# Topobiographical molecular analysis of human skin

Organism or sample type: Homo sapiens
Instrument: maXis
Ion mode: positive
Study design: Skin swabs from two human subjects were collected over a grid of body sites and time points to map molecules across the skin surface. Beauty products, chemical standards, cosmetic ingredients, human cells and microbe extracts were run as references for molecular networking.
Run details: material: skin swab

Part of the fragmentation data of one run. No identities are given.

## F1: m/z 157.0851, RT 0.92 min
  157.0842; 1.000
  146.9575; 0.053
  128.9492; 0.123
  124.9975; 0.067
  117.9404; 0.115
  116.9779; 0.061
  114.9711; 0.053
  112.9781; 0.069

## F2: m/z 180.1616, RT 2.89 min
  167.0574; 0.090
  164.1372; 0.090
  163.1327; 1.000
  154.0767; 0.370
  126.0443; 0.121
  119.0512; 0.126
  113.9650; 0.109
  108.0764; 0.240
  107.0716; 0.697
  101.0939; 0.111

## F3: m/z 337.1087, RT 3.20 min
  337.1046; 1.000
  335.2916; 0.077
  335.1423; 0.092
  335.1132; 0.127
  298.8569; 0.077
  294.9151; 0.092
  248.0078; 0.088
  235.1631; 0.104
  222.0048; 0.081
  217.9592; 0.088

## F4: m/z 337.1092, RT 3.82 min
  335.1672; 0.564
  313.0408; 0.641
  295.0245; 0.795
  279.0539; 1.000
  267.0335; 0.923
  265.0608; 0.564
  240.0511; 0.718
  239.9742; 0.590
  228.1041; 0.539
  217.0766; 0.539

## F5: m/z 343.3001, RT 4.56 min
  341.2648; 0.041
  323.2179; 0.041
  292.0804; 0.043
  241.2349; 0.114
  240.2322; 1.000
  218.9820; 0.041
  163.0750; 0.227
  105.0336; 0.073

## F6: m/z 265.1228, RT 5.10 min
  255.1424; 1.000
  247.1506; 0.153
  246.1421; 0.203
  227.1284; 0.299
  218.1263; 0.171
  197.0506; 0.082
  193.0192; 0.082
  190.1134; 0.085
  153.0224; 0.093
  133.1023; 0.085

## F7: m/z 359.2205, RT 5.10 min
  359.2159; 0.470
  265.1542; 0.069
  264.1486; 0.153
  256.1475; 0.116
  255.1425; 1.000
  246.1374; 0.227
  227.1291; 0.325
  218.1229; 0.208
  209.1212; 0.083
  163.0757; 0.106

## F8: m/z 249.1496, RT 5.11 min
  249.1471; 1.000
  247.1547; 0.069
  236.1245; 0.075
  224.1161; 0.055
  219.1378; 0.061
  204.1719; 0.061
  194.1423; 0.061
  151.9790; 0.053
  149.0580; 0.169
  135.0799; 0.064

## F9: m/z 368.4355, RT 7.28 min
  366.1330; 1.000
  321.1555; 0.667
  280.8089; 0.734
  276.8683; 0.633
  236.1188; 0.700
  177.9356; 0.633
  123.1176; 0.767
  114.1308; 0.867

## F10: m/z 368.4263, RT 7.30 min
  368.4235; 1.000
  366.1407; 0.152
  311.8814; 0.071
  171.1227; 0.085
  141.1570; 0.071
  127.1473; 0.082
  113.1262; 0.071

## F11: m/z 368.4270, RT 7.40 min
  368.4252; 1.000
  366.1355; 0.040
  334.9206; 0.062
  309.2115; 0.068
  307.0374; 0.068
  298.1014; 0.093
  249.9404; 0.065
  239.8911; 0.059
  155.1821; 0.059
  91.0556; 0.062

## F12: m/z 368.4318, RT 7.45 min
  366.1373; 1.000
  353.8268; 0.543
  303.9442; 0.543
  303.2930; 0.572
  292.0086; 0.572
  210.9196; 0.572
  126.9633; 0.772

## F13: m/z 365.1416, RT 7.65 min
  192.9557; 0.465
  179.0882; 0.465
  98.9848; 1.000

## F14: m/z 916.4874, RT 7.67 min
  789.9899; 0.627
  789.9803; 0.925
  677.9760; 1.000
  453.9479; 0.597
  451.9501; 0.552
  297.9296; 0.373
  233.9026; 0.358
  229.9202; 0.358
  109.1066; 0.373
  101.9914; 0.343

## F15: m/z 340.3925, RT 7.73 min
  340.3928; 1.000
  338.1100; 0.057
  314.8830; 0.082
  265.9061; 0.075
  261.9270; 0.079
  163.0840; 0.089
  122.0608; 0.093
  98.9832; 0.146

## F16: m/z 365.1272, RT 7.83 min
  363.2011; 0.533
  353.2889; 0.633
  347.3193; 0.633
  346.7833; 0.700
  310.8253; 0.633
  252.8784; 0.667
  199.0036; 0.833
  107.9675; 0.700
  98.9851; 1.000

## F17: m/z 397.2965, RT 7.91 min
  397.2909; 1.000
  353.9877; 0.180
  331.1759; 0.258
  288.8340; 0.156
  181.1560; 0.164
  177.0823; 0.172
  156.9727; 0.156
  145.9565; 0.172
  111.0150; 0.164
  96.0880; 0.172

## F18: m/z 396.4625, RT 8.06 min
  377.2699; 0.741
  205.1049; 1.000
  177.0931; 0.741
  174.9855; 0.778
  144.8706; 0.741

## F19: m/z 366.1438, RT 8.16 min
  366.1407; 1.000
  340.7896; 0.960
  209.1370; 0.640
  170.1851; 0.880
  98.9803; 1.000

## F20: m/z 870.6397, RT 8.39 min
  870.6404; 0.799
  869.0650; 0.066
  868.6587; 0.403
  868.1609; 1.000
  867.6572; 0.839
  309.2769; 0.066
  289.2288; 0.053
  231.1932; 0.114
  173.1534; 0.129
  117.0903; 0.083

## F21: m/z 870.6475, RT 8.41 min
  870.6377; 0.649
  868.6566; 0.410
  868.1558; 1.000
  867.6606; 0.896
  485.3454; 0.111
  291.2166; 0.104
  283.2610; 0.118
  233.1736; 0.132
  173.1554; 0.191
  117.0923; 0.191

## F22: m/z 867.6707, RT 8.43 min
  601.7923; 0.324
  233.1736; 0.353
  232.1970; 0.397
  231.1944; 0.500
  185.1370; 0.368
  175.1344; 0.544
  174.1537; 0.573
  173.1506; 0.912
  118.0938; 0.338
  115.1095; 1.000

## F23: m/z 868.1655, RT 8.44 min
  868.1605; 1.000
  865.2139; 0.077
  309.2919; 0.080
  214.1603; 0.080
  173.1544; 0.298
  117.0925; 0.071
  116.1124; 0.119
  115.1100; 0.119
  114.9413; 0.080
  98.1078; 0.065

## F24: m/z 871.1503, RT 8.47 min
  869.1566; 0.336
  868.6588; 0.366
  868.1536; 1.000
  867.6547; 0.630
  862.6140; 0.132
  309.2790; 0.119
  233.1740; 0.139
  231.1933; 0.153
  173.1535; 0.309
  115.1113; 0.247

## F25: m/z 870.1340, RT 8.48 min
  870.1290; 0.315
  868.5685; 0.079
  868.1566; 1.000
  867.6566; 0.869
  843.1981; 0.069
  233.1794; 0.069
  231.1939; 0.128
  175.1343; 0.118
  173.1554; 0.195
  115.1110; 0.123

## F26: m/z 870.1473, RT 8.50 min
  870.1351; 0.581
  868.1580; 1.000
  867.8560; 0.048
  867.6606; 0.818
  429.2881; 0.049
  233.1787; 0.049
  231.1969; 0.178
  173.1554; 0.125
  117.0928; 0.100
  115.1109; 0.077

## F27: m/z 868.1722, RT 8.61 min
  868.1602; 1.000
  865.5875; 0.068
  864.1039; 0.072
  289.2387; 0.085
  233.1712; 0.072
  231.1969; 0.059
  175.1375; 0.096
  173.1527; 0.573
  117.0903; 0.094
  115.1105; 0.185

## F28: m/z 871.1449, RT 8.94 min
  871.1418; 0.542
  869.1633; 0.228
  868.6626; 0.770
  868.1614; 1.000
  867.6548; 0.558
  309.2740; 0.183
  231.1942; 0.152
  173.1541; 0.230
  117.0932; 0.154
  115.1111; 0.270

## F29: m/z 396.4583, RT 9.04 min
  396.4576; 1.000
  282.8077; 0.084
  264.8893; 0.093
  227.0933; 0.110
  199.0708; 0.101
  178.1609; 0.089
  135.0083; 0.093

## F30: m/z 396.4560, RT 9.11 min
  396.4561; 1.000
  377.3255; 0.061
  355.1933; 0.061
  352.3625; 0.077
  242.9182; 0.064
  190.9064; 0.061
  158.9668; 0.064
  155.0136; 0.064
  113.0943; 0.071
  107.9654; 0.061

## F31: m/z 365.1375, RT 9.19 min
  365.1376; 1.000
  305.1937; 0.100
  243.0950; 0.095
  167.9232; 0.082
  157.1174; 0.091
  151.0956; 0.108
  107.9675; 0.087

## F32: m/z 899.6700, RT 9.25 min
  897.6793; 0.708
  897.1763; 1.000
  896.6766; 0.847
  896.3257; 0.094
  885.6437; 0.098
  289.2333; 0.139
  175.1295; 0.139
  173.1526; 0.293
  115.1124; 0.206
  102.0979; 0.084

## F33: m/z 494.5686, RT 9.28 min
  494.5649; 1.000
  408.8558; 0.071
  393.8683; 0.071
  381.3317; 0.081
  328.9261; 0.078
  326.8656; 0.078
  325.1832; 0.071
  239.9004; 0.071
  239.0389; 0.068
  185.8883; 0.084

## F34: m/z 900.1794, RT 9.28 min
  898.1809; 0.522
  897.6810; 0.657
  897.1804; 1.000
  896.6801; 0.756
  371.2354; 0.148
  233.1748; 0.157
  173.1548; 0.457
  117.0898; 0.243
  115.1123; 0.209
  115.0735; 0.152

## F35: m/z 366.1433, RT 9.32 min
  366.1422; 1.000
  363.1858; 0.247
  319.2796; 0.247
  162.9041; 0.286
  161.9919; 0.247
  151.0934; 0.273
  142.1035; 0.273
  135.1148; 0.286

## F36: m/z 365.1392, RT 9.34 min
  365.1358; 1.000
  163.0789; 0.080

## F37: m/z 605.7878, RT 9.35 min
  605.7805; 1.000
  603.7955; 0.324
  600.4356; 0.248
  600.1061; 0.260
  599.7726; 0.394
  599.1263; 0.245
  598.7856; 0.248
  598.4535; 0.184
  598.1144; 0.222
  173.1540; 0.274

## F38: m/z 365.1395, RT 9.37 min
  365.1358; 1.000
  336.8933; 0.120
  307.2743; 0.120
  249.1521; 0.103

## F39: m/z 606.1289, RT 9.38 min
  604.4709; 0.563
  604.1279; 0.862
  603.8039; 0.885
  600.4362; 1.000
  600.1037; 0.851
  599.7701; 0.644
  598.4460; 0.897
  598.1250; 0.575
  269.7151; 0.540
  173.1531; 0.540

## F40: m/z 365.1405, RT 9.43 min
  365.1361; 1.000
  340.9109; 0.073
  282.1064; 0.060
  243.0921; 0.091
  227.9573; 0.057
  214.9643; 0.076
  208.8836; 0.066
  149.0208; 0.066
  129.9945; 0.057

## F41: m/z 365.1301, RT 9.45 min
  242.8535; 0.909
  227.2105; 1.000
  107.9624; 0.727

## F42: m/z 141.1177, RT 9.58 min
  112.0873; 1.000
  95.0812; 0.177

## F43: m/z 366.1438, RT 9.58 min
  366.1416; 1.000
  364.3988; 0.291
  308.7119; 0.266

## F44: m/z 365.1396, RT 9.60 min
  239.1924; 0.905
  227.0512; 1.000
  158.9592; 0.905
  156.1766; 0.953
  107.9674; 0.905

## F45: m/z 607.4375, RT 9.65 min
  607.4377; 0.426
  605.7815; 0.299
  605.4580; 0.292
  600.1099; 0.191
  599.7758; 0.174
  356.0684; 0.201
  355.0688; 1.000
  266.9995; 0.265
  239.0948; 0.332
  221.0865; 0.245

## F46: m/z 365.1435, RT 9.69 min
  345.3706; 0.821
  286.1512; 0.678
  283.8755; 0.678
  255.9958; 0.750
  158.9695; 0.678
  129.9936; 0.857
  98.9881; 1.000

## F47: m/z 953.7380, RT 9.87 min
  953.7283; 1.000
  951.7767; 0.159
  949.7703; 0.139
  759.8154; 0.096
  294.9331; 0.089
  283.2692; 0.152
  255.2313; 0.222
  228.2037; 0.219
  227.2020; 0.202
  185.8882; 0.119

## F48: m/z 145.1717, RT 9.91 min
  145.1687; 0.136
  121.9661; 0.198
  119.9755; 0.146
  117.9621; 0.149
  116.9723; 0.458
  115.9636; 0.242
  103.9565; 0.188
  101.9638; 0.116
  100.1110; 1.000
  99.9678; 0.129

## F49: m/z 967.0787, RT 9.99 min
  923.0142; 0.188
  922.0085; 1.000
  885.4949; 0.059
  864.2781; 0.062
  789.9911; 0.252
  757.9642; 0.064
  677.9808; 0.119
  565.9691; 0.082
  453.9493; 0.106
  321.8501; 0.074
